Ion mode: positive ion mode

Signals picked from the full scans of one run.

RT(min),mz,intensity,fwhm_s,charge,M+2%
13.69,512.438,1.2e1,8,-,-
13.69,181.928,8.1e0,7,-,-
13.69,256.922,6.1e0,9,-,-
13.71,187.931,1.5e1,23,-,-
13.71,615.497,9.1e0,8,-,-
13.71,773.574,7.1e0,9,-,-
13.76,100.962,1.8e1,19,-,-
13.76,685.529,1.2e1,6,-,-
13.76,281.056,1.0e1,6,-,-
13.76,179.079,6.1e0,6,-,-
13.77,686.538,1.0e1,8,-,-
13.77,171.158,9.1e0,9,-,-
13.79,438.396,1.4e1,7,-,-
13.79,410.358,5.7e0,10,-,-
13.81,223.998,1.5e1,4,-,-
13.81,427.389,1.1e1,11,-,-
13.81,584.486,9.1e0,10,-,-
13.81,109.973,3.0e0,9,-,-
13.82,142.995,1.6e1,8,-,-
13.82,119.961,1.2e1,7,-,-
13.84,394.351,1.0e1,6,-,-
13.84,293.894,1.0e1,17,-,-
13.84,380.346,7.1e0,9,-,-
13.86,114.961,1.4e1,9,-,-
13.86,628.528,1.4e1,9,-,-
13.86,715.219,1.0e1,9,-,-
13.86,619.461,6.1e0,10,-,-
13.86,224.995,6.1e0,8,-,-
13.86,395.808,3.0e0,7,-,-
13.88,245.886,1.4e1,7,-,-
13.88,146.966,7.0e0,7,-,-
13.88,927.261,6.1e0,7,-,-
13.89,245.892,1.8e1,10,-,-
13.89,111.524,1.8e1,10,-,-
13.89,250.870,1.5e1,21,-,-
13.89,553.447,1.4e1,7,-,-
13.89,149.027,1.2e1,6,-,-
13.89,313.924,8.8e0,7,-,-
13.89,835.651,6.1e0,8,-,-
13.91,391.836,5.1e0,7,-,-
13.91,541.459,4.1e0,11,-,-
13.91,112.969,4.1e0,5,-,-
13.93,112.523,6.1e0,17,-,-
13.96,100.471,5.1e0,12,-,-
13.98,509.416,1.4e1,7,-,-
13.98,313.909,1.2e1,7,-,-
13.98,655.291,1.0e1,9,-,-
13.99,223.996,1.7e1,16,-,-
13.99,427.391,1.6e1,6,-,-
13.99,102.510,1.3e1,26,-,-
13.99,119.962,1.0e1,9,-,-
13.99,509.209,8.1e0,5,-,-
13.99,108.967,4.1e0,7,-,-
14.01,135.974,1.5e1,19,-,-
14.01,707.526,8.1e0,10,-,-
14.03,291.894,1.2e1,8,-,-
14.03,102.092,1.1e1,7,-,-
14.03,497.421,8.1e0,8,-,-
14.05,496.438,1.5e1,6,-,-
14.05,731.592,8.1e0,8,-,-
14.05,161.974,5.1e0,12,-,-
14.06,760.594,1.7e1,15,-,-
14.06,540.454,1.5e1,8,-,-
14.06,153.129,1.3e1,11,-,-
14.08,438.394,1.7e1,9,-,-
14.08,252.870,1.3e1,5,-,-
14.08,510.442,1.1e1,10,-,-
14.08,685.520,1.1e1,8,-,-
14.08,144.970,1.0e1,9,-,-
14.08,119.966,1.0e1,5,-,-
14.08,729.580,9.1e0,13,-,-
14.10,716.574,1.6e1,9,-,-
14.10,187.933,1.3e1,9,-,-
14.10,100.209,3.0e0,7,-,-
14.11,704.557,1.4e1,5,-,-
14.11,686.545,7.6e0,8,-,-
14.11,109.515,6.1e0,10,-,-
14.11,102.964,5.1e0,6,-,-
14.13,672.533,1.5e1,10,-,-
14.13,394.367,1.4e1,12,-,-
14.13,628.508,1.0e1,8,-,-
14.15,147.939,1.6e1,4,-,-
14.15,116.969,1.0e1,7,-,-
14.18,100.964,1.0e1,19,-,-
14.20,137.968,1.1e1,10,-,-
14.20,135.979,1.0e1,8,-,-
14.20,172.993,9.1e0,6,-,-
14.22,142.992,1.2e1,4,-,-
14.22,598.493,1.1e1,12,-,-
14.22,454.388,6.1e0,7,-,-
14.22,424.372,5.8e0,8,-,-
14.22,124.969,4.1e0,11,-,-
14.23,659.526,1.5e1,7,-,-
14.23,540.467,1.4e1,4,-,-
14.23,791.610,1.3e1,9,-,-
14.23,128.036,9.9e0,17,-,-
14.23,179.080,9.1e0,10,-,-
14.23,392.297,5.1e0,10,-,-
14.25,158.962,8.1e0,10,-,-
14.25,156.995,6.1e0,15,-,-
14.25,109.513,5.1e0,6,-,-
14.27,252.864,1.3e1,9,-,-
14.27,428.389,9.1e0,11,-,-
14.27,747.581,9.1e0,10,-,-
14.27,628.499,6.1e0,7,-,-
14.27,284.922,6.1e0,9,-,-
14.28,113.970,1.8e1,12,-,-
14.28,554.487,9.2e0,12,-,-
14.28,541.460,7.1e0,9,-,-
14.28,161.971,4.1e0,9,-,-
14.30,760.575,1.1e1,9,-,-
14.30,453.401,6.1e0,7,-,-
14.30,927.288,5.1e0,6,-,-
14.32,408.382,1.6e1,5,-,-
14.32,293.899,5.1e0,11,-,-
14.33,111.523,1.6e1,13,-,-
14.33,487.379,1.0e1,8,-,-
14.33,102.507,1.0e1,13,-,-
14.35,108.519,8.1e0,16,-,-
14.37,135.974,1.1e1,11,-,-
14.37,380.344,5.1e0,8,-,-
14.37,171.156,5.1e0,8,-,-
14.37,108.904,3.0e0,7,-,-
14.39,391.289,1.4e1,6,-,-
14.39,716.559,1.2e1,9,-,-
14.39,672.534,8.1e0,13,-,-
14.39,790.592,8.1e0,10,-,-
14.40,114.073,3.0e0,8,-,-
14.42,338.343,1.1e1,9,-,-
14.42,149.026,9.1e0,5,-,-
14.45,392.293,1.3e1,8,-,-
14.45,181.933,6.1e0,11,-,-
14.47,452.396,8.1e0,7,-,-
14.47,760.597,8.1e0,7,-,-
14.49,427.394,1.7e1,9,-,-
14.49,615.499,1.5e1,13,-,-
14.49,187.933,9.1e0,7,-,-
14.49,141.987,8.1e0,5,-,-
14.50,102.513,6.1e0,11,-,-
14.54,133.980,1.8e1,7,-,-
14.54,584.486,7.1e0,9,-,-
14.54,106.910,6.1e0,7,-,-
14.56,527.447,1.1e1,5,-,-
14.57,686.553,7.1e0,11,-,-
14.57,112.968,4.1e0,14,-,-
14.59,685.541,5.1e0,6,-,-
14.59,536.179,4.1e0,11,-,-
14.61,172.991,9.1e0,8,-,-
14.61,171.153,9.1e0,9,-,-
14.61,241.895,9.1e0,10,-,-
14.61,112.522,8.1e0,8,-,-
14.61,177.065,3.0e0,9,-,-
14.62,141.002,1.6e1,7,-,-
14.62,223.992,1.5e1,5,-,-
14.62,715.197,8.1e0,9,-,-
14.64,135.974,1.1e1,11,-,-
14.64,927.269,1.0e1,10,-,-
14.64,108.517,9.1e0,13,-,-
14.66,147.937,1.5e1,8,-,-
14.66,102.092,1.4e1,27,-,-
14.66,452.414,1.1e1,18,-,-
14.66,128.036,1.0e1,21,-,-
14.66,510.433,6.1e0,7,-,-
14.67,153.133,1.1e1,5,-,-
14.69,142.995,1.5e1,5,-,-
14.69,615.505,9.1e0,11,-,-
14.71,184.933,1.0e1,8,-,-
14.71,284.925,8.4e0,6,-,-
14.71,181.928,8.1e0,10,-,-
14.71,408.372,7.1e0,6,-,-
14.71,137.968,6.1e0,11,-,-
14.73,496.424,9.1e0,13,-,-
14.73,114.960,8.1e0,10,-,-
14.73,160.954,4.1e0,11,-,-
14.76,291.897,8.1e0,9,-,-
14.78,380.346,1.0e1,8,-,-
14.78,252.869,7.1e0,9,-,-
14.79,747.572,8.5e0,21,-,-
14.81,183.966,9.1e0,17,-,-
14.81,172.994,7.1e0,11,-,-
14.83,244.892,1.3e1,13,-,-
14.83,424.382,8.8e0,10,-,-
14.83,597.473,5.1e0,9,-,-
14.84,108.911,6.0e0,8,-,-
14.86,391.291,1.6e1,5,-,-
14.86,458.780,3.0e0,6,-,-
14.88,102.127,9.1e0,10,-,-
14.88,804.607,3.0e0,8,-,-
14.90,144.987,1.1e1,9,-,-
14.90,170.104,9.9e0,6,-,-
14.91,142.996,1.3e1,7,-,-
14.91,715.210,1.0e1,8,-,-
14.91,458.411,4.1e0,10,-,-
14.93,102.508,1.2e1,5,-,-
14.93,153.130,1.1e1,11,-,-
14.93,512.432,6.1e0,15,-,-
14.95,187.932,1.0e1,16,-,-
14.96,186.983,1.3e1,6,-,-
14.96,527.455,1.0e1,12,-,-
14.96,179.071,5.1e0,11,-,-
